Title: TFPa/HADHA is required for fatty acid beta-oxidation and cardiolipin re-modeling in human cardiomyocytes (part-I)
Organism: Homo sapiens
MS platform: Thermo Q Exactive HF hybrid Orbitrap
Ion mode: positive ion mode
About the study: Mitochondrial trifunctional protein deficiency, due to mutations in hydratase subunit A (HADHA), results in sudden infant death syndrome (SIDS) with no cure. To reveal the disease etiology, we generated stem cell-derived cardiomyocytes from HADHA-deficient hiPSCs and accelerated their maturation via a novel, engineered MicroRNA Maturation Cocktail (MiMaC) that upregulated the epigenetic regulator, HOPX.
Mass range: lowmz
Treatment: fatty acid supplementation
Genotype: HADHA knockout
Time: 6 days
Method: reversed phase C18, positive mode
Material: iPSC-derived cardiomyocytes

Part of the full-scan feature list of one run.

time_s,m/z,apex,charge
407,718.634,2.8e5,-
407,692.610,2.6e5,-
407,165.640,2.0e5,-
408,691.607,8.4e5,-
408,688.588,7.5e5,-
408,746.666,7.4e5,1
408,732.650,6.9e5,1
408,552.571,5.9e5,1
408,213.232,1.9e5,-
408,149.030,1.9e5,-
408,214.952,1.9e5,-
408,774.601,8.2e5,1
408,689.586,5.6e5,-
408,789.684,5.5e5,1
408,693.543,5.2e5,1
408,214.071,2.7e5,-
409,131.162,2.3e6,-
409,810.682,9.8e5,-
409,796.582,2.9e5,1
409,196.159,1.9e5,-
411,832.664,1.9e6,1
411,784.666,8.4e5,1
411,666.605,8.3e5,1
411,620.598,8.3e5,-
411,811.686,5.1e5,1
411,708.650,3.2e5,1
411,152.047,3.0e5,-
411,800.617,2.7e5,-
411,604.538,2.6e5,-
411,621.544,2.0e5,-
411,616.564,2.0e6,-
411,806.648,1.9e6,1
411,576.571,1.3e6,1
411,681.687,5.3e5,1
411,642.579,4.5e5,1
411,695.702,2.2e5,1
411,722.667,3.5e5,1
412,603.535,5.1e5,-
412,621.601,3.8e5,-
412,659.501,3.7e5,1
